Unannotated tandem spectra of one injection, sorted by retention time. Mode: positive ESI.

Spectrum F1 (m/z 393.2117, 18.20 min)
m/z,RA
158.9972,8
178.8769,8
187.1233,6
264.9200,6
273.9563,6
317.2898,7
325.2084,6
347.1626,7
390.2457,7
393.2097,100

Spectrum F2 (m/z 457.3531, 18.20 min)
m/z,RA
186.8539,8
206.7985,7
303.1340,7
335.2659,6
374.1956,6
437.3286,8
454.2887,20
455.2818,17
455.3111,10
457.3484,100

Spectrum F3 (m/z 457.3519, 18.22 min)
m/z,RA
265.8081,4
318.2388,3
319.1200,3
333.1551,3
393.2164,3
427.8692,4
453.2961,3
454.2942,3
455.3106,11
457.3495,100

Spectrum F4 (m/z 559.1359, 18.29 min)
m/z,RA
129.9870,7
226.9409,5
283.2678,5
294.9405,5
316.9337,5
420.9032,5
445.9781,5
522.0436,5
556.3251,6
559.1304,100

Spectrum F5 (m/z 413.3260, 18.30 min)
m/z,RA
73.9363,8
197.1368,9
251.2078,7
268.1725,7
310.2267,7
365.3126,7
371.1502,8
393.3217,7
411.7134,7
413.3228,100

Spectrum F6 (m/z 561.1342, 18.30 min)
m/z,RA
151.1850,4
294.1773,4
349.2905,4
469.2529,4
513.9714,4
515.3169,4
516.3430,5
559.1305,100
559.3809,53
561.1284,41

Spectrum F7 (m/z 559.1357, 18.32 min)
m/z,RA
173.0681,7
197.9841,8
252.8694,8
270.9595,8
483.3909,7
517.0344,7
526.7144,8
557.3187,9
557.4279,11
559.1299,100

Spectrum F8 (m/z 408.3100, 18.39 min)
m/z,RA
136.0747,14
164.1042,23
206.1512,15
221.1731,75
222.1822,14
236.1613,16
250.1790,100
251.1782,26
266.1744,31
406.2917,20

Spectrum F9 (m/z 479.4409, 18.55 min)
m/z,RA
125.1077,13
225.1378,14
321.3273,26
422.3553,14
423.3540,14
441.3006,15
461.4327,30
462.4239,22
477.2350,14
479.4399,100

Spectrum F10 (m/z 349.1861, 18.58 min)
m/z,RA
117.0469,2
155.1434,2
247.3053,2
274.1573,2
297.8416,2
298.2332,2
323.1685,2
347.1737,2
347.2539,13
349.1844,100

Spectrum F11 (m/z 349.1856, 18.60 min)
m/z,RA
156.0992,2
178.8369,2
216.1465,2
301.2156,4
302.2099,3
305.1540,2
307.2018,2
311.2055,2
347.2550,10
349.1831,100

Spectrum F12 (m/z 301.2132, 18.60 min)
m/z,RA
98.1025,5
176.1481,7
240.1494,5
240.2293,4
257.2499,5
285.1334,5
285.2880,5
299.1550,4
299.1940,4
301.2097,100

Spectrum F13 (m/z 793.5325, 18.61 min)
m/z,RA
178.1136,16
221.1718,25
249.1647,14
250.1809,20
301.2065,14
377.0808,14
408.3068,46
409.2962,14
791.7240,18
793.5303,100

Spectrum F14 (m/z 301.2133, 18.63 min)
m/z,RA
101.0858,5
151.0946,5
177.1243,5
247.9411,5
265.0108,6
268.7826,5
284.2202,6
299.1203,5
299.2550,6
301.2121,100

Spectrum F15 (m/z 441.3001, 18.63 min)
m/z,RA
239.1513,5
316.1513,5
366.1389,4
371.2024,4
406.8055,4
421.3602,6
423.3530,6
438.2515,4
439.3763,10
441.2959,100

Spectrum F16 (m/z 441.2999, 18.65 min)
m/z,RA
281.1448,4
315.1599,6
355.9432,4
421.3633,4
430.2854,5
438.2215,5
438.2473,6
438.3738,5
439.3753,8
441.2957,100

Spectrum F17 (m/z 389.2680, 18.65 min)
m/z,RA
223.1818,3
259.2747,2
282.1000,3
283.2746,3
338.2900,3
351.9778,3
357.2406,19
358.2454,3
374.9350,3
389.2659,100

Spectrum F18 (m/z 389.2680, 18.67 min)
m/z,RA
255.1062,2
258.2982,2
349.9084,2
357.2374,10
358.2444,3
359.2463,2
369.8460,3
387.2201,2
387.2569,2
389.2660,100

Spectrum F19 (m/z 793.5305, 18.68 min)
m/z,RA
97.0095,8
170.9567,7
226.9507,10
294.9427,7
365.1606,8
401.9505,8
532.3397,8
744.9811,8
791.7219,15
793.5281,100

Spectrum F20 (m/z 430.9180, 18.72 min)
m/z,RA
123.0942,8
147.0656,9
149.0232,10
158.9632,22
226.9515,100
252.8638,9
362.9288,9
428.2932,11
429.2699,9
429.3208,17

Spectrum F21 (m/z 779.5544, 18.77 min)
m/z,RA
94.0682,9
217.1017,8
226.9497,16
356.1537,9
505.2913,11
519.3283,9
692.5167,9
777.2433,9
777.5607,13
779.5440,100

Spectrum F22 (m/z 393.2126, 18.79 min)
m/z,RA
209.1342,4
250.1672,4
265.2561,4
318.1706,4
327.2284,14
334.8166,5
360.0657,4
376.3015,4
391.2397,7
393.2076,100

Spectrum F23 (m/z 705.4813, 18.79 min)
m/z,RA
163.1264,37
204.1531,38
226.9523,54
424.3308,35
430.9120,67
447.9209,35
498.8927,46
563.4970,100
564.5032,49
703.5288,35

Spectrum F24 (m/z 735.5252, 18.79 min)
m/z,RA
106.9513,10
217.0956,9
226.9500,12
327.2260,14
357.2763,9
465.2076,8
531.1676,8
599.1642,9
733.6647,9
735.5172,100

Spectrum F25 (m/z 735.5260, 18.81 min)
m/z,RA
173.0809,5
223.1631,5
306.0367,7
321.1261,6
327.2249,12
328.2117,8
441.2967,8
461.2834,5
686.5712,6
735.5153,100

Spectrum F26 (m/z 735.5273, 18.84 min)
m/z,RA
129.9912,78
319.1512,73
327.2628,75
441.2859,86
441.3319,83
463.2099,78
510.1238,73
671.4788,86
733.4094,100
733.4947,75

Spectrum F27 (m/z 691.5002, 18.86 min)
m/z,RA
217.1140,4
261.1202,4
272.1730,5
327.2339,5
328.2395,4
331.2465,4
689.3129,4
689.4885,5
689.5032,5
691.4961,100

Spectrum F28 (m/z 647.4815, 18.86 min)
m/z,RA
217.1023,89
234.1082,47
363.1809,40
391.2519,49
606.9987,43
608.2483,100
629.6000,44
639.7988,41
642.2025,40
645.5505,80

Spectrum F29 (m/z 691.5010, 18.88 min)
m/z,RA
263.1313,4
269.0727,4
309.6903,5
319.1270,4
333.2095,4
554.0472,4
648.3663,4
687.4316,4
688.2951,4
691.4935,100

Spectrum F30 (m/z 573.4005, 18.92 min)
m/z,RA
296.8085,8
306.8950,9
331.2654,10
475.4779,8
507.1449,10
532.9489,8
540.8367,9
568.4193,9
570.3059,12
573.3980,100

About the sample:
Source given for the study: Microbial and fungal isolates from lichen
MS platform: maXis
Material: agar culture extract
Project: Lichen isolates
